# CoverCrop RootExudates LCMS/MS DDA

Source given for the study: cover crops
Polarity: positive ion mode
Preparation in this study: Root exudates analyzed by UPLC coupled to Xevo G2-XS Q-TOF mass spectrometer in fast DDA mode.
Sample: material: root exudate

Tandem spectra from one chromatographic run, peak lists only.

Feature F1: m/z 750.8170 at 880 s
strong (>30%): 750.8133 566.4919 706.4285
medium (5-30%): 371.2425 663.0842 715.9564 722.4639 570.4290 709.5253 666.4301 728.3574 491.3241 704.4578 742.7425 300.2351 318.1495

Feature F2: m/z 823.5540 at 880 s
strong (>30%): 823.5489
medium (5-30%): 261.1588 317.3810 210.9404 787.6476 761.7117 808.0527 521.7736 819.2761 821.5017 269.1888 212.1910 461.5296 568.7014
weak (<5%): 396.1465 508.2586 808.7074 407.3073 807.9357 815.5450

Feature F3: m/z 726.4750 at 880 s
strong (>30%): 726.4850
medium (5-30%): 661.0254 685.4388
weak (<5%): 685.4617 646.1495 657.7834 686.4348 264.1953 674.0991 281.1413 709.4583 681.5745 522.4376 686.9704 645.5695 117.0830 214.1530 262.1778 626.4335 638.0410 640.8970 232.8383

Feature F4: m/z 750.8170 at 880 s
strong (>30%): 750.8274
medium (5-30%): 314.2645 522.5008 565.8505 687.6091 721.7042 666.5011 503.3234 564.5068 487.3348 647.1820 59.0586 116.0833 213.1677 233.1807 475.8064 682.1156 738.0537

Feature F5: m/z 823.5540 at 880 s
strong (>30%): 823.5516
medium (5-30%): 327.2833 185.1131 599.4761 312.7698 462.0627 556.5159
weak (<5%): 390.2679 609.7421 821.8926 282.2048 679.1044 284.2730

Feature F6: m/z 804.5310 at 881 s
strong (>30%): 804.5283
medium (5-30%): 601.9327 715.2319 773.4345 235.1608 795.5300 764.5602 175.1359 311.2872 578.3739 758.0140 184.1086 369.2372 652.0906 117.0914 396.7045 759.8098 340.6666 706.9250

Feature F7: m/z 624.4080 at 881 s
strong (>30%): 159.1280 420.9945 274.1404 386.9726 515.3034 479.1982 95.0866

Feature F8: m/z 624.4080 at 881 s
strong (>30%): 165.1674 159.1187 274.0250 415.1068 346.2087 381.7152 561.4816

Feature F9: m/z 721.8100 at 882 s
strong (>30%): 721.8120
medium (5-30%): 439.1810
weak (<5%): 117.0929 339.2262 621.3731 694.7639 565.3924 445.2840 582.4257 680.9308 353.0977 495.7126 215.0044 613.2551 115.0766 279.2008 532.4108 622.3324 677.6324 175.1411 694.5009

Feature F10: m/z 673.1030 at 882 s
strong (>30%): 673.0936 383.7212
medium (5-30%): 586.4974 642.9321 375.3324 133.0829 628.2585

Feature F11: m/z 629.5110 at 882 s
strong (>30%): 495.8289 387.0587 131.0722 590.4925 302.1520 428.2472 111.1162 187.1123 338.1537

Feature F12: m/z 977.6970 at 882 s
strong (>30%): 977.6995
weak (<5%): 726.8237 804.1832 894.5031 302.2101 931.6505 698.7096 307.1933 584.0724 587.3929 234.1545 692.3562 808.5643 911.6595 942.5330 130.0924 857.8934 863.8442 732.6150 824.2233 617.2473

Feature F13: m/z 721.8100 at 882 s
strong (>30%): 721.8159
weak (<5%): 356.0610 117.0933 408.3205 258.9501 563.3769 569.9649 659.4657 194.1408 503.4408 553.2010 681.5338 135.1204 389.2499 271.1494 336.3728 607.0321

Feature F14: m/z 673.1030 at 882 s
strong (>30%): 673.1130
medium (5-30%): 445.0178 668.0588 586.2841 365.1971 627.1701 373.2029 649.7720 133.0933 165.9249 418.2611 259.1373 89.0588 633.4094 337.7118 514.8067 133.0862 653.4055
weak (<5%): 88.0284 448.8592 492.2989 628.4534

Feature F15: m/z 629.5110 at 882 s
strong (>30%): 417.3430 599.9720 441.2701 466.8184 610.0765 349.2808 473.9955 582.4651 539.1577 133.0836 339.2608 601.7038

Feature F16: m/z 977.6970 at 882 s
strong (>30%): 977.7010
medium (5-30%): 640.4633
weak (<5%): 692.1351 376.2440 943.6407 840.0762 938.9311 835.0421 262.1964 695.1422 707.1139 638.1392 973.6293 705.4642 914.6499 637.4146 815.2507 970.6334 702.5869 835.5944 861.9401 893.6254

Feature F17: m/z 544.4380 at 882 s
strong (>30%): 211.1099 149.1341 279.0990 208.9726 344.0220 497.9062 95.0822 514.3479 256.9468 109.1122 281.1861 416.2445

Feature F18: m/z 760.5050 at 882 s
strong (>30%): 760.5125
medium (5-30%): 355.0737 371.0898 341.0275 737.5175 356.0813 728.0082 578.2603 446.1366 697.2648 624.0482
weak (<5%): 223.0826 601.4453 501.5553 727.5246 372.0939 652.9725 601.3259 609.3849 244.1625 357.0745 460.9988

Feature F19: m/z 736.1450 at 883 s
strong (>30%): 736.1470
medium (5-30%): 718.7758 578.7205 387.2338 628.0836 373.2121 477.4573 702.1364 369.3679 466.3509 618.9164 691.5938 154.0427 386.3786 674.5240 695.4501

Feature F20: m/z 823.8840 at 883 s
strong (>30%): 823.8842
medium (5-30%): 117.1040 782.9926 795.5201 749.5397
weak (<5%): 778.6064 283.2720 804.8876 779.4170 765.5601 100.1147 349.2556 740.6110

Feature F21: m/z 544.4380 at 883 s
strong (>30%): 211.1222 114.0597 542.9242 445.9624 281.1879 235.1700
medium (5-30%): 133.0871 418.9861 440.4104 445.9826 516.2963

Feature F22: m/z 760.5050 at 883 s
strong (>30%): 760.4978
medium (5-30%): 743.6820 643.6067 59.0522 87.0442 507.0796 715.4557 746.4879 698.4517 137.1084 341.0328 371.0949 371.0832 543.3021 477.3026 565.4316 693.5967 746.4246 757.5332 244.1612 429.2795 695.9456

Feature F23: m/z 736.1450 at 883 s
strong (>30%): 660.4278 393.7703 241.2300 526.3449 57.0720 580.2428 651.3863 372.0635 484.8221 611.1836 677.5889 369.3601 591.0798 613.7162 720.7458 255.2256 279.1837 311.3257 645.5109 680.4601

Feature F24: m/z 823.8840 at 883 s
strong (>30%): 823.8764
medium (5-30%): 730.8528 569.2296 778.6944 763.5655 810.1876 545.3865 417.1586 190.0560
weak (<5%): 551.5167 808.3732 284.3111 261.0024 269.2482

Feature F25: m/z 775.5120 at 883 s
strong (>30%): 775.5223
medium (5-30%): 472.8112 252.1609 761.7715 663.4324 208.1815
weak (<5%): 501.1471 649.7758 757.4346 567.3954 611.1760 729.7047 402.2271 403.2714 653.4035 441.3214 580.1591

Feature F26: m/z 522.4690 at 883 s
strong (>30%): 210.1573 210.1461
medium (5-30%): 182.1592 128.0783 119.0923 128.0651 111.0398 211.1477 282.2833 504.5255 111.0514 285.0440
weak (<5%): 459.3212 251.0825 389.1685 283.0509

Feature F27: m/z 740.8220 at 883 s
strong (>30%): 740.8308
medium (5-30%): 731.5389 100.1253 405.8014 403.3101 275.2818 303.1811 570.4066 727.5039 99.0752 431.6994 430.0832 468.3907 526.0307 619.2115 699.4515 186.1234 286.9920 299.1384 438.2836 612.6978 283.2553

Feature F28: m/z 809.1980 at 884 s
strong (>30%): 809.1902 283.3097 655.4421 789.5197
medium (5-30%): 613.4113 234.1841 532.6859 738.7238 769.1876 781.4415 789.8437 231.1682 552.9429 309.2286 541.9504 738.0197 83.0839 526.7779 723.5077

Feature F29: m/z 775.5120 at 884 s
strong (>30%): 628.8541 402.2707 321.1896 521.3124 692.1339 430.9625 637.5446 195.1020 707.4815 418.2492 490.3553 629.1281 721.1880 746.1533 81.0728 374.0804

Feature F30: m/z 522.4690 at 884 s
strong (>30%): 210.1480 182.1588
medium (5-30%): 211.1592 128.0720 210.1635 211.1469 111.0472 133.0863 495.2312 129.0763 263.1660 214.0062 504.5134 461.3274 93.0730 386.3610 409.2683
weak (<5%): 83.0839 453.7354 123.1135 210.1237

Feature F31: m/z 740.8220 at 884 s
strong (>30%): 740.8304 183.1386 156.1098 109.1121 239.1526 727.2516
medium (5-30%): 586.4486 467.3756 680.5516 697.5138 442.3365 495.8163 663.0958 59.0471 679.6563

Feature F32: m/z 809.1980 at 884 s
strong (>30%): 809.2071
medium (5-30%): 679.4774
weak (<5%): 415.0372 530.2579 477.2809 692.7893 801.0625 764.5083 550.3177 723.5555 192.9501 474.3435 765.0020

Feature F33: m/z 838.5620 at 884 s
strong (>30%): 838.5643
medium (5-30%): 651.4399 676.1743 755.4923 530.0369
weak (<5%): 689.4822 798.5601 561.5269 302.1039 781.7382 249.0465 560.5139 793.6619

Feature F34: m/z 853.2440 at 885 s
strong (>30%): 853.2495 225.0771 253.1964
medium (5-30%): 785.6682 722.4844 634.4996 785.6205 685.4154 369.0822 731.5762 772.6394 835.6530

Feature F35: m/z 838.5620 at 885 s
strong (>30%): 838.5643
medium (5-30%): 560.5333
weak (<5%): 186.1250 561.5275 203.1776 82.0750 141.1640 97.0657 836.0060 496.3258 583.4757 779.7158 389.2225 824.1437

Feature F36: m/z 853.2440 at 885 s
strong (>30%): 853.2361
medium (5-30%): 797.0955 718.9128 360.2454 830.3201 798.5301 737.8303 837.0746 770.8757 812.5565 672.0364
weak (<5%): 728.4954 844.5940 542.2065 603.3434 316.2104

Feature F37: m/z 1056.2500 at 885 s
strong (>30%): 1028.3180 505.1107 1007.3101 484.3315 996.8282 1040.2153 353.2630 281.0471 493.7585 896.1870 559.5269 624.8040 745.6296 660.5532 941.0811

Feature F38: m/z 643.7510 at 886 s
strong (>30%): 643.7551
medium (5-30%): 561.3337 553.8560 233.9679 407.1979 222.1416 408.7671 507.2921 621.4066 133.0850 612.3575 456.0548 327.1177 437.1348 576.1739 123.0452
weak (<5%): 89.0556 573.8835 583.5732 585.4596

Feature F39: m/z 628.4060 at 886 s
strong (>30%): 628.4066 610.4413
medium (5-30%): 583.3197 415.1344 295.2093 610.5759 366.2024 471.3588 574.9365 609.7381 525.3320 133.0874 283.2295 455.0160 611.5377 240.9443 358.1888 544.4702

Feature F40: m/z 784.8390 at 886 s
strong (>30%): 784.8490
medium (5-30%): 139.1481 148.0773 466.2968 750.8279 641.4029 744.4316 553.0599 756.4979 283.2530 685.6093 777.5580 173.1168 513.8915 698.0917 744.6131 759.0529 189.1321 222.1377 287.2007 367.2104 369.3646

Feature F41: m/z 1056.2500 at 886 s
strong (>30%): 931.6307 385.3580 970.9772 1015.8951 809.1914 536.9099 430.1016 972.5278 599.2894 912.0918 231.1551 760.5085 871.5611 886.3617 970.7233

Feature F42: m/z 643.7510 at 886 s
strong (>30%): 643.7513
medium (5-30%): 559.5225 543.5089 459.2832 431.7886 332.3318 417.2558 133.0911 490.4299 162.0880 190.1269 221.1389 263.2367 383.2294 589.5935 281.1913 603.1843 443.2561 516.6830 347.2519 389.2213 610.4050

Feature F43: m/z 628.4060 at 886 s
strong (>30%): 133.0887 344.2646 436.4790 583.2546 532.4895 89.0610 544.4855 429.5222 624.4621 107.9674 136.0338 283.2892 425.1389
medium (5-30%): 243.9409 554.4656 385.2672 261.0699 333.1902

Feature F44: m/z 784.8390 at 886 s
strong (>30%): 784.8445 395.7703 766.6877
medium (5-30%): 590.0623 545.8364 756.1689 744.8249 117.0960

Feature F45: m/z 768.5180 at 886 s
strong (>30%): 598.3854 409.7471 646.3239 526.8633 299.7285 620.4152 505.3353 610.4153 467.7986 658.4425 685.9551 679.4155 728.5074 99.1164 585.0851 133.1066 522.3175 180.1035 711.4296 417.2656 320.1471 746.8389

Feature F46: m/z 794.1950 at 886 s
strong (>30%): 794.2018 358.2165
medium (5-30%): 517.4227 208.7959 428.9476 675.5970 545.1918 574.0370 185.0940 528.9047 765.8525 99.0821 437.2184 561.5162 375.3555 445.2725 389.2372 576.3779 755.0336 115.0727 177.1139 529.5734

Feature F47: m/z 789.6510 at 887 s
strong (>30%): 736.4921 743.5552 656.5915 745.9836
medium (5-30%): 761.1591 369.3797 744.6799 749.5231 120.9909 344.3346 392.3179 233.1711 239.2376 409.7755 556.3962 644.3904 658.8824 610.4066

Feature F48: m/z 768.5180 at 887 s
strong (>30%): 728.4924 174.1265 768.5261 115.0800 390.2623 699.8559 641.4915 355.3384 702.1508 291.1824 313.2389 402.2570 729.5045 417.2686 89.0573 562.3374 489.3215 685.4495 749.8385

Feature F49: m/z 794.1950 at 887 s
strong (>30%): 794.1932
medium (5-30%): 775.2045 764.5101 780.3831 244.1518 265.1446 602.5320 750.9505 543.1168 583.3726 780.9294 518.8375 553.3063 640.4816 650.5977 727.5266 754.8525 369.2218 706.1912 112.1173 710.7042 731.6631

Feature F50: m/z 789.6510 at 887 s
strong (>30%): 272.1573 749.5110 158.0964 635.5429 465.2605 675.5944 789.6573 274.1698 511.2028 534.9745 289.1977 175.1435 591.3605 177.1125 222.0468 679.6194 59.0496 296.9478 754.5168 771.7321 117.0904 133.0834

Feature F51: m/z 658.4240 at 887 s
strong (>30%): 178.1333 467.8226 474.3056 448.2462 335.3431 508.9893 415.2525 449.8808 619.3915 389.2574 117.0912 387.2458 107.0826 178.1192 523.2018 618.3854

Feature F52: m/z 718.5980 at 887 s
strong (>30%): 175.0735 161.0315 151.0855 432.2918 574.4068 603.3981 403.2282 204.1536 377.2158 551.3484 187.1266 583.3903 59.0512 186.1237 395.2285 586.0110 692.1214 704.4742 490.2923 560.5145 628.9791

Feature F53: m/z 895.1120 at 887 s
strong (>30%): 895.1132
medium (5-30%): 707.1456 853.5524 873.2477
weak (<5%): 786.8594 706.4957 872.2436 100.1103 214.1377 439.2984 442.3345 115.0751 205.1600 507.0720 676.4519 872.5911 277.9209 292.0254 643.7454 712.1414 648.4172 728.4899

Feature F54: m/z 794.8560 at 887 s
strong (>30%): 794.8540 735.9895 768.4907 749.5424 525.1740 354.0376 696.6733 757.6493 637.5524 700.4780 411.1793 754.4193 540.9741 660.5089 639.5268

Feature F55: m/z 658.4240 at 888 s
strong (>30%): 133.0922 587.6530 511.3272 565.8890 622.4567 196.1406 605.1667 175.0962 527.2489 575.1366
medium (5-30%): 491.2668 282.1929 113.1004 175.1336 573.5298 646.8716 337.2069 277.1359 627.5468

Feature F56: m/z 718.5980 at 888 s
strong (>30%): 513.3145 711.1935 635.9308 101.1063 498.2882 547.3630 420.4270 636.4179 454.4487 186.1185 587.4679 441.3079 520.2258 248.1635 300.1815 233.1791 682.4935 209.1172 582.3842
medium (5-30%): 503.4474 545.3721 606.3879

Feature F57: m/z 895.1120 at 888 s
strong (>30%): 895.0993
medium (5-30%): 895.1248 716.4750 179.1173 873.5897 486.4077 247.0889 271.1341 770.7172 867.5795 332.2151 796.3633 813.9845 872.5945 745.7979
weak (<5%): 690.4725 637.3294 638.4707 873.4543 179.1118 795.7887

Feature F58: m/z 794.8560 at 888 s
strong (>30%): 794.8508 753.5433 157.1024
medium (5-30%): 173.1221 778.2551 593.4028 737.5197 408.8024 405.0586 186.1160 625.1050 215.1385 613.9619 422.2875 727.5193 754.9113 496.8194 629.5848 755.4703

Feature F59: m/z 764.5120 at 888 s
strong (>30%): 751.0245 434.3685 509.0627 255.2392 241.1194 743.0084 695.4308 401.4112 510.2458 729.6808 730.0770 248.1806 719.4598 736.4748 636.9720
medium (5-30%): 115.0764 176.1287 661.5914

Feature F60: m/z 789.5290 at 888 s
strong (>30%): 789.5279
medium (5-30%): 186.1311 379.1989 699.3301 233.0848 517.2200 695.6298 319.2277 399.0717 503.1013 756.2739 770.5024 761.4909 746.6169 415.1599 701.7898 191.1418 336.2609 648.9210 696.4494 233.1762 241.0056

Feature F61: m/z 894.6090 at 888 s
strong (>30%): 790.2327 705.4910 457.4242 856.6760 540.4064 319.1924 706.4590 745.0122 631.5369 867.9179 95.0877 784.2054 495.3777 704.6987

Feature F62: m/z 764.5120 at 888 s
strong (>30%): 764.5233
medium (5-30%): 639.5478 682.9684 115.0745 390.9904 474.1758
weak (<5%): 609.0416 685.4814 723.6050 687.1382 127.1443 273.1437 449.1171 350.1931 726.4230 731.0275 200.7816 372.9648 492.1982 750.5523

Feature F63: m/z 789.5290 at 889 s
strong (>30%): 789.5231
medium (5-30%): 249.2287 778.5181 629.5818 215.1455 230.0773 298.2515 293.2055 761.4789 445.1152 116.1089 550.9671 580.3367 777.8727 281.1845 461.6957 490.2106 101.0719 637.3674 748.6292
